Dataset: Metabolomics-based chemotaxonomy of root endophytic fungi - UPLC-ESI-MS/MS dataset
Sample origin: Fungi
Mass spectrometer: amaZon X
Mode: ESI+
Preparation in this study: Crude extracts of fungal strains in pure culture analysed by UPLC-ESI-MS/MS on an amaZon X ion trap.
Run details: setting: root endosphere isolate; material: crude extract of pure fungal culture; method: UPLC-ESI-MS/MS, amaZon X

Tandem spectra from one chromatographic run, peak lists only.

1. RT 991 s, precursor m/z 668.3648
{"mz": 350.8088, "int": 2}|{"mz": 530.2621, "int": 6}|{"mz": 557.1138, "int": 4}|{"mz": 585.6230, "int": 2}|{"mz": 586.3427, "int": 62}|{"mz": 587.3271, "int": 100}|{"mz": 588.0981, "int": 10}|{"mz": 588.3707, "int": 15}|{"mz": 589.3784, "int": 2}|{"mz": 598.3339, "int": 3}|{"mz": 599.3665, "int": 5}|{"mz": 626.5215, "int": 2}|{"mz": 649.2407, "int": 3}

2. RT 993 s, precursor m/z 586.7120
{"mz": 176.9847, "int": 2}|{"mz": 220.9913, "int": 2}|{"mz": 269.3029, "int": 3}|{"mz": 371.0972, "int": 9}|{"mz": 371.8632, "int": 4}|{"mz": 474.1404, "int": 52}|{"mz": 475.2264, "int": 33}|{"mz": 530.2631, "int": 100}|{"mz": 531.1898, "int": 28}|{"mz": 567.3818, "int": 8}|{"mz": 584.2888, "int": 3}

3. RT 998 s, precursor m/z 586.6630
{"mz": 199.1153, "int": 3}|{"mz": 238.9903, "int": 7}|{"mz": 280.1152, "int": 5}|{"mz": 282.9264, "int": 3}|{"mz": 335.1785, "int": 8}|{"mz": 371.0110, "int": 29}|{"mz": 371.9066, "int": 6}|{"mz": 384.9285, "int": 7}|{"mz": 390.0562, "int": 13}|{"mz": 410.1142, "int": 2}|{"mz": 474.1727, "int": 93}|{"mz": 475.1415, "int": 40}|{"mz": 476.1159, "int": 3}|{"mz": 504.2020, "int": 6}|{"mz": 505.2079, "int": 2}|{"mz": 524.9023, "int": 2}|{"mz": 527.2897, "int": 8}|{"mz": 528.2102, "int": 3}|{"mz": 529.5214, "int": 4}|{"mz": 530.2130, "int": 100}|{"mz": 530.3218, "int": 16}|{"mz": 531.1514, "int": 27}|{"mz": 540.0829, "int": 2}|{"mz": 541.3649, "int": 2}|{"mz": 549.1775, "int": 2}|{"mz": 551.1456, "int": 2}|{"mz": 557.1161, "int": 4}|{"mz": 567.1249, "int": 3}|{"mz": 568.3036, "int": 5}|{"mz": 568.5273, "int": 4}|{"mz": 569.2500, "int": 6}

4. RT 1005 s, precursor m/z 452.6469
{"mz": 133.0157, "int": 3}|{"mz": 149.0145, "int": 2}|{"mz": 172.1974, "int": 10}|{"mz": 185.0873, "int": 4}|{"mz": 239.0754, "int": 2}|{"mz": 248.2403, "int": 2}|{"mz": 283.8969, "int": 3}|{"mz": 286.0378, "int": 3}|{"mz": 301.1786, "int": 2}|{"mz": 310.2097, "int": 18}|{"mz": 311.2744, "int": 4}|{"mz": 312.2052, "int": 100}|{"mz": 313.2720, "int": 23}|{"mz": 314.1172, "int": 2}|{"mz": 385.0741, "int": 3}

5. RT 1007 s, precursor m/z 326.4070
{"mz": 186.0682, "int": 100}|{"mz": 187.0208, "int": 4}

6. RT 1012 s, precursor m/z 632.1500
{"mz": 194.9590, "int": 3}|{"mz": 236.1156, "int": 4}|{"mz": 256.1466, "int": 4}|{"mz": 267.0529, "int": 5}|{"mz": 281.2046, "int": 11}|{"mz": 282.0220, "int": 4}|{"mz": 294.0530, "int": 6}|{"mz": 313.1786, "int": 4}|{"mz": 319.0426, "int": 100}|{"mz": 319.8980, "int": 5}|{"mz": 320.1938, "int": 6}|{"mz": 321.1715, "int": 17}|{"mz": 323.9904, "int": 3}|{"mz": 339.0539, "int": 6}|{"mz": 348.9974, "int": 5}|{"mz": 375.0273, "int": 33}|{"mz": 375.2060, "int": 18}|{"mz": 376.0409, "int": 11}|{"mz": 377.0422, "int": 18}|{"mz": 377.2034, "int": 5}|{"mz": 413.2717, "int": 5}|{"mz": 431.0844, "int": 3}|{"mz": 458.9283, "int": 3}|{"mz": 467.3697, "int": 4}|{"mz": 551.2476, "int": 6}|{"mz": 562.8347, "int": 7}|{"mz": 563.2876, "int": 13}|{"mz": 564.3475, "int": 8}|{"mz": 564.8679, "int": 5}|{"mz": 571.2731, "int": 4}|{"mz": 572.3347, "int": 4}|{"mz": 574.8654, "int": 4}|{"mz": 586.3834, "int": 12}|{"mz": 587.3917, "int": 14}|{"mz": 614.5153, "int": 11}|{"mz": 629.5218, "int": 5}

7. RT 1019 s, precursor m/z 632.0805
{"mz": 245.0842, "int": 13}|{"mz": 281.1401, "int": 8}|{"mz": 295.0850, "int": 5}|{"mz": 319.0506, "int": 100}|{"mz": 320.0934, "int": 34}|{"mz": 321.0287, "int": 18}|{"mz": 335.1472, "int": 9}|{"mz": 372.9902, "int": 4}|{"mz": 374.1154, "int": 4}|{"mz": 375.0692, "int": 90}|{"mz": 376.0343, "int": 16}|{"mz": 376.9633, "int": 6}|{"mz": 378.9902, "int": 5}|{"mz": 390.9902, "int": 4}|{"mz": 412.7027, "int": 10}|{"mz": 462.8966, "int": 7}|{"mz": 465.1467, "int": 5}|{"mz": 469.8344, "int": 10}|{"mz": 473.2098, "int": 10}|{"mz": 476.9284, "int": 7}|{"mz": 489.0895, "int": 9}|{"mz": 499.3029, "int": 10}|{"mz": 503.2421, "int": 6}|{"mz": 548.2092, "int": 8}|{"mz": 549.5876, "int": 4}|{"mz": 561.6225, "int": 9}|{"mz": 570.8627, "int": 8}|{"mz": 574.4301, "int": 4}|{"mz": 583.5853, "int": 4}|{"mz": 586.3655, "int": 8}|{"mz": 594.3969, "int": 4}|{"mz": 595.1156, "int": 8}|{"mz": 601.3035, "int": 10}|{"mz": 613.1085, "int": 7}|{"mz": 613.4465, "int": 4}|{"mz": 614.5555, "int": 7}

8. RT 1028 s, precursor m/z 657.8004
{"mz": 319.0711, "int": 100}|{"mz": 320.1224, "int": 18}|{"mz": 320.9888, "int": 15}|{"mz": 327.0529, "int": 6}|{"mz": 343.6839, "int": 4}|{"mz": 361.0845, "int": 8}|{"mz": 372.0525, "int": 5}|{"mz": 375.0481, "int": 31}|{"mz": 376.0734, "int": 5}|{"mz": 377.0709, "int": 7}|{"mz": 399.0960, "int": 13}|{"mz": 434.8030, "int": 5}|{"mz": 441.9600, "int": 14}|{"mz": 483.1298, "int": 6}|{"mz": 505.1631, "int": 10}|{"mz": 506.0963, "int": 8}|{"mz": 507.4016, "int": 5}|{"mz": 508.9277, "int": 4}|{"mz": 529.0842, "int": 7}|{"mz": 572.9735, "int": 8}|{"mz": 573.4969, "int": 7}|{"mz": 573.9824, "int": 16}|{"mz": 574.6904, "int": 13}|{"mz": 575.0797, "int": 30}|{"mz": 575.9500, "int": 15}|{"mz": 576.3457, "int": 7}|{"mz": 592.3337, "int": 13}|{"mz": 592.5516, "int": 6}|{"mz": 593.3667, "int": 5}|{"mz": 594.7406, "int": 7}|{"mz": 609.3031, "int": 5}|{"mz": 614.7719, "int": 7}|{"mz": 628.4595, "int": 6}|{"mz": 633.3674, "int": 5}|{"mz": 637.3975, "int": 11}|{"mz": 639.4217, "int": 5}

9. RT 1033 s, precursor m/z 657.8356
{"mz": 308.8664, "int": 26}|{"mz": 319.0924, "int": 100}|{"mz": 320.0602, "int": 13}|{"mz": 342.9904, "int": 8}|{"mz": 357.0529, "int": 6}|{"mz": 375.1882, "int": 25}|{"mz": 376.2103, "int": 8}|{"mz": 376.9908, "int": 9}|{"mz": 399.0841, "int": 10}|{"mz": 465.0844, "int": 8}|{"mz": 503.1779, "int": 6}|{"mz": 506.0846, "int": 11}|{"mz": 507.1815, "int": 8}|{"mz": 515.2090, "int": 9}|{"mz": 524.0975, "int": 17}|{"mz": 531.2719, "int": 15}|{"mz": 546.9944, "int": 9}|{"mz": 553.2097, "int": 7}|{"mz": 555.6472, "int": 22}|{"mz": 574.1562, "int": 36}|{"mz": 574.6391, "int": 10}|{"mz": 575.0403, "int": 10}|{"mz": 575.6064, "int": 18}|{"mz": 576.1703, "int": 14}|{"mz": 576.8882, "int": 8}|{"mz": 581.1782, "int": 18}|{"mz": 592.3469, "int": 36}|{"mz": 593.1775, "int": 5}|{"mz": 597.9611, "int": 6}|{"mz": 599.6796, "int": 8}|{"mz": 601.4298, "int": 6}|{"mz": 616.9512, "int": 10}|{"mz": 628.5220, "int": 7}|{"mz": 629.5781, "int": 6}|{"mz": 637.4285, "int": 12}|{"mz": 639.4666, "int": 12}

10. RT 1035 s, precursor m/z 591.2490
{"mz": 169.9590, "int": 25}|{"mz": 183.0842, "int": 21}|{"mz": 196.8965, "int": 20}|{"mz": 212.9219, "int": 64}|{"mz": 226.8029, "int": 30}|{"mz": 252.1466, "int": 35}|{"mz": 280.9282, "int": 58}|{"mz": 312.1777, "int": 38}|{"mz": 313.1466, "int": 37}|{"mz": 313.9280, "int": 25}|{"mz": 317.9591, "int": 30}|{"mz": 336.9902, "int": 31}|{"mz": 366.9645, "int": 19}|{"mz": 390.0850, "int": 52}|{"mz": 407.6780, "int": 42}|{"mz": 408.0566, "int": 35}|{"mz": 449.0840, "int": 36}|{"mz": 451.9596, "int": 34}|{"mz": 452.4306, "int": 34}|{"mz": 479.1775, "int": 34}|{"mz": 479.5264, "int": 40}|{"mz": 507.1679, "int": 79}|{"mz": 507.7422, "int": 65}|{"mz": 508.5768, "int": 97}|{"mz": 509.2442, "int": 32}|{"mz": 510.7097, "int": 46}|{"mz": 547.2094, "int": 63}|{"mz": 547.8977, "int": 77}|{"mz": 549.1086, "int": 35}|{"mz": 563.0003, "int": 100}|{"mz": 566.0530, "int": 29}|{"mz": 568.7247, "int": 21}|{"mz": 570.9862, "int": 49}|{"mz": 573.1785, "int": 78}|{"mz": 574.0929, "int": 18}|{"mz": 585.0820, "int": 22}

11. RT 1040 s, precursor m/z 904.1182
{"mz": 599.2772, "int": 6}|{"mz": 599.4675, "int": 5}|{"mz": 600.3667, "int": 4}|{"mz": 601.4767, "int": 14}|{"mz": 603.4939, "int": 6}|{"mz": 605.6068, "int": 3}|{"mz": 606.2094, "int": 3}|{"mz": 619.3320, "int": 6}|{"mz": 620.3905, "int": 5}|{"mz": 621.4194, "int": 64}|{"mz": 622.4229, "int": 32}|{"mz": 623.4334, "int": 100}|{"mz": 624.4377, "int": 24}|{"mz": 647.4958, "int": 3}|{"mz": 655.3365, "int": 3}|{"mz": 675.4904, "int": 5}|{"mz": 681.6784, "int": 3}|{"mz": 762.0229, "int": 3}|{"mz": 772.2719, "int": 4}|{"mz": 774.4901, "int": 5}|{"mz": 797.6520, "int": 8}|{"mz": 820.3510, "int": 5}|{"mz": 821.3610, "int": 9}|{"mz": 821.5840, "int": 9}|{"mz": 822.0590, "int": 3}|{"mz": 822.5079, "int": 7}|{"mz": 823.2095, "int": 6}|{"mz": 830.4885, "int": 4}|{"mz": 836.7726, "int": 3}|{"mz": 855.5490, "int": 8}|{"mz": 861.4907, "int": 8}|{"mz": 866.2730, "int": 4}|{"mz": 883.5284, "int": 5}|{"mz": 884.1993, "int": 7}|{"mz": 884.7117, "int": 3}|{"mz": 886.8682, "int": 4}

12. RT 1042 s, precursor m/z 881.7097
{"mz": 345.1472, "int": 13}|{"mz": 350.8654, "int": 16}|{"mz": 424.8174, "int": 13}|{"mz": 431.1156, "int": 16}|{"mz": 451.1784, "int": 15}|{"mz": 467.0844, "int": 14}|{"mz": 475.1711, "int": 14}|{"mz": 486.1260, "int": 14}|{"mz": 503.1490, "int": 16}|{"mz": 535.3317, "int": 16}|{"mz": 573.3034, "int": 14}|{"mz": 577.3036, "int": 18}|{"mz": 584.1367, "int": 13}|{"mz": 591.3657, "int": 19}|{"mz": 599.4504, "int": 100}|{"mz": 600.3604, "int": 38}|{"mz": 601.4722, "int": 27}|{"mz": 623.4803, "int": 43}|{"mz": 624.4252, "int": 18}|{"mz": 625.4476, "int": 32}|{"mz": 626.4796, "int": 15}|{"mz": 649.2720, "int": 25}|{"mz": 705.6157, "int": 14}|{"mz": 723.7397, "int": 21}|{"mz": 753.6152, "int": 13}|{"mz": 781.3688, "int": 15}|{"mz": 797.3368, "int": 37}|{"mz": 797.8336, "int": 31}|{"mz": 798.5916, "int": 16}|{"mz": 799.1654, "int": 21}|{"mz": 799.5872, "int": 17}|{"mz": 799.9420, "int": 13}|{"mz": 833.6874, "int": 24}|{"mz": 835.5928, "int": 21}|{"mz": 861.6539, "int": 13}|{"mz": 863.6352, "int": 15}

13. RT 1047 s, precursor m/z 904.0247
{"mz": 290.9279, "int": 28}|{"mz": 561.9281, "int": 20}|{"mz": 591.4753, "int": 36}|{"mz": 603.7410, "int": 19}|{"mz": 618.8344, "int": 17}|{"mz": 619.4590, "int": 26}|{"mz": 621.3954, "int": 100}|{"mz": 623.3206, "int": 22}|{"mz": 623.5175, "int": 53}|{"mz": 624.2097, "int": 28}|{"mz": 629.5222, "int": 29}|{"mz": 645.3660, "int": 21}|{"mz": 647.3661, "int": 20}|{"mz": 650.1154, "int": 30}|{"mz": 673.5839, "int": 17}|{"mz": 703.0219, "int": 20}|{"mz": 731.6475, "int": 29}|{"mz": 743.3338, "int": 21}|{"mz": 761.3034, "int": 24}|{"mz": 767.8032, "int": 24}|{"mz": 803.5844, "int": 23}|{"mz": 819.4904, "int": 21}|{"mz": 819.8680, "int": 27}|{"mz": 820.1462, "int": 17}|{"mz": 820.9431, "int": 47}|{"mz": 821.1661, "int": 29}|{"mz": 821.5864, "int": 38}|{"mz": 822.2106, "int": 64}|{"mz": 839.6467, "int": 27}|{"mz": 849.7720, "int": 25}|{"mz": 853.8338, "int": 19}|{"mz": 855.7530, "int": 20}|{"mz": 860.2731, "int": 17}|{"mz": 883.8116, "int": 29}|{"mz": 884.5205, "int": 58}|{"mz": 894.8973, "int": 25}

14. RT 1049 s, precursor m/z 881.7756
{"mz": 317.1353, "int": 13}|{"mz": 319.1156, "int": 12}|{"mz": 332.0511, "int": 17}|{"mz": 402.3968, "int": 11}|{"mz": 451.1157, "int": 9}|{"mz": 479.3970, "int": 13}|{"mz": 563.3345, "int": 11}|{"mz": 577.4281, "int": 16}|{"mz": 584.4061, "int": 12}|{"mz": 587.3666, "int": 10}|{"mz": 589.3652, "int": 9}|{"mz": 599.3823, "int": 100}|{"mz": 600.3376, "int": 11}|{"mz": 601.9909, "int": 11}|{"mz": 613.2740, "int": 9}|{"mz": 625.3724, "int": 13}|{"mz": 630.3656, "int": 22}|{"mz": 662.7095, "int": 20}|{"mz": 685.7097, "int": 11}|{"mz": 691.2411, "int": 11}|{"mz": 766.4283, "int": 27}|{"mz": 784.7405, "int": 14}|{"mz": 796.0219, "int": 12}|{"mz": 797.1541, "int": 30}|{"mz": 797.7743, "int": 10}|{"mz": 799.3943, "int": 10}|{"mz": 814.0241, "int": 12}|{"mz": 820.9906, "int": 13}|{"mz": 837.3654, "int": 13}|{"mz": 838.4576, "int": 11}|{"mz": 858.9593, "int": 12}|{"mz": 860.6471, "int": 33}|{"mz": 861.2719, "int": 18}|{"mz": 863.4601, "int": 11}|{"mz": 863.7548, "int": 17}|{"mz": 879.6470, "int": 13}

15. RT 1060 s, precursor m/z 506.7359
{"mz": 198.2093, "int": 8}|{"mz": 226.8993, "int": 13}|{"mz": 256.0329, "int": 3}|{"mz": 268.1981, "int": 100}|{"mz": 269.1381, "int": 27}|{"mz": 295.9279, "int": 9}|{"mz": 297.9910, "int": 11}|{"mz": 311.0529, "int": 7}|{"mz": 339.0431, "int": 6}|{"mz": 340.1461, "int": 2}|{"mz": 340.9030, "int": 14}|{"mz": 342.0350, "int": 19}|{"mz": 343.0777, "int": 11}|{"mz": 343.9233, "int": 18}|{"mz": 378.9597, "int": 6}|{"mz": 382.0414, "int": 7}|{"mz": 390.9594, "int": 4}|{"mz": 408.1469, "int": 6}|{"mz": 408.3649, "int": 3}|{"mz": 422.8347, "int": 3}|{"mz": 424.0156, "int": 18}|{"mz": 425.0818, "int": 4}|{"mz": 425.9946, "int": 8}|{"mz": 448.4606, "int": 4}|{"mz": 450.3607, "int": 5}|{"mz": 466.3343, "int": 4}|{"mz": 470.8351, "int": 2}|{"mz": 488.4286, "int": 5}|{"mz": 500.5218, "int": 6}

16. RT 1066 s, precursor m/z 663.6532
{"mz": 228.8025, "int": 6}|{"mz": 262.8658, "int": 7}|{"mz": 336.0530, "int": 10}|{"mz": 371.7941, "int": 5}|{"mz": 380.9279, "int": 4}|{"mz": 383.0846, "int": 4}|{"mz": 395.0606, "int": 15}|{"mz": 409.2718, "int": 9}|{"mz": 443.2090, "int": 6}|{"mz": 490.1906, "int": 9}|{"mz": 490.4350, "int": 6}|{"mz": 495.0360, "int": 22}|{"mz": 496.1152, "int": 8}|{"mz": 500.5859, "int": 4}|{"mz": 510.0840, "int": 5}|{"mz": 543.3034, "int": 8}|{"mz": 549.2558, "int": 16}|{"mz": 551.2063, "int": 100}|{"mz": 552.1445, "int": 29}|{"mz": 565.1360, "int": 6}|{"mz": 573.0538, "int": 7}|{"mz": 580.0559, "int": 9}|{"mz": 581.0119, "int": 21}|{"mz": 581.7758, "int": 20}|{"mz": 597.8699, "int": 5}|{"mz": 606.5534, "int": 5}|{"mz": 607.4102, "int": 90}|{"mz": 608.1683, "int": 31}|{"mz": 616.0540, "int": 5}|{"mz": 617.5225, "int": 6}|{"mz": 623.0532, "int": 7}|{"mz": 634.8974, "int": 7}|{"mz": 642.4905, "int": 14}|{"mz": 644.3358, "int": 10}|{"mz": 657.6470, "int": 9}|{"mz": 660.2408, "int": 5}

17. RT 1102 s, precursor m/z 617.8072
{"mz": 211.9175, "int": 10}|{"mz": 265.8349, "int": 6}|{"mz": 291.8032, "int": 9}|{"mz": 293.0081, "int": 7}|{"mz": 295.8677, "int": 7}|{"mz": 328.0221, "int": 6}|{"mz": 330.0140, "int": 9}|{"mz": 332.0072, "int": 11}|{"mz": 333.7328, "int": 6}|{"mz": 333.9757, "int": 30}|{"mz": 334.8719, "int": 10}|{"mz": 335.9424, "int": 39}|{"mz": 337.0217, "int": 5}|{"mz": 346.7174, "int": 5}|{"mz": 355.2093, "int": 7}|{"mz": 362.0410, "int": 10}|{"mz": 409.0844, "int": 6}|{"mz": 533.6106, "int": 6}|{"mz": 535.6348, "int": 100}|{"mz": 536.7035, "int": 20}|{"mz": 545.2716, "int": 6}|{"mz": 553.1882, "int": 10}|{"mz": 557.1816, "int": 6}|{"mz": 557.6066, "int": 10}|{"mz": 559.4497, "int": 6}|{"mz": 559.8649, "int": 7}|{"mz": 560.1870, "int": 6}|{"mz": 561.0107, "int": 6}|{"mz": 566.2717, "int": 7}|{"mz": 570.1566, "int": 9}|{"mz": 586.4903, "int": 5}|{"mz": 596.0845, "int": 9}|{"mz": 597.8342, "int": 6}|{"mz": 598.9591, "int": 8}|{"mz": 599.7272, "int": 5}|{"mz": 616.2603, "int": 5}

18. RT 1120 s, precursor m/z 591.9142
{"mz": 191.8558, "int": 6}|{"mz": 212.9904, "int": 5}|{"mz": 219.9244, "int": 8}|{"mz": 235.9547, "int": 12}|{"mz": 249.8656, "int": 5}|{"mz": 251.9097, "int": 4}|{"mz": 252.8978, "int": 7}|{"mz": 277.9907, "int": 23}|{"mz": 281.2086, "int": 3}|{"mz": 292.0540, "int": 10}|{"mz": 302.8418, "int": 8}|{"mz": 307.9718, "int": 27}|{"mz": 310.3045, "int": 4}|{"mz": 311.8653, "int": 3}|{"mz": 313.8965, "int": 7}|{"mz": 315.0217, "int": 7}|{"mz": 315.9593, "int": 9}|{"mz": 319.0529, "int": 4}|{"mz": 327.0536, "int": 5}|{"mz": 333.9824, "int": 100}|{"mz": 334.9778, "int": 27}|{"mz": 336.0149, "int": 49}|{"mz": 352.2100, "int": 25}|{"mz": 354.8452, "int": 4}|{"mz": 456.9279, "int": 6}|{"mz": 472.0531, "int": 7}|{"mz": 517.4691, "int": 6}|{"mz": 525.7404, "int": 5}|{"mz": 529.1156, "int": 4}|{"mz": 533.1780, "int": 15}|{"mz": 543.8351, "int": 7}|{"mz": 563.2728, "int": 12}|{"mz": 564.1165, "int": 12}|{"mz": 566.0529, "int": 3}|{"mz": 581.4906, "int": 4}|{"mz": 587.8032, "int": 7}

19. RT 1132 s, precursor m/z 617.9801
{"mz": 217.0217, "int": 10}|{"mz": 217.9279, "int": 13}|{"mz": 238.0032, "int": 9}|{"mz": 251.8656, "int": 8}|{"mz": 286.8658, "int": 8}|{"mz": 293.9594, "int": 7}|{"mz": 317.0532, "int": 9}|{"mz": 326.2421, "int": 23}|{"mz": 331.8675, "int": 9}|{"mz": 332.9592, "int": 7}|{"mz": 333.9913, "int": 100}|{"mz": 334.9901, "int": 34}|{"mz": 335.9609, "int": 40}|{"mz": 337.0161, "int": 9}|{"mz": 354.0242, "int": 20}|{"mz": 355.0559, "int": 6}|{"mz": 359.3784, "int": 14}|{"mz": 418.9913, "int": 10}|{"mz": 503.0768, "int": 7}|{"mz": 504.3655, "int": 8}|{"mz": 530.3364, "int": 10}|{"mz": 533.6805, "int": 6}|{"mz": 535.3038, "int": 8}|{"mz": 535.6063, "int": 63}|{"mz": 536.6388, "int": 10}|{"mz": 545.0225, "int": 6}|{"mz": 553.9236, "int": 14}|{"mz": 554.3996, "int": 7}|{"mz": 554.9296, "int": 9}|{"mz": 556.0731, "int": 10}|{"mz": 569.9518, "int": 13}|{"mz": 577.1785, "int": 8}|{"mz": 584.6812, "int": 22}|{"mz": 597.0219, "int": 7}|{"mz": 598.9277, "int": 6}|{"mz": 600.2388, "int": 10}
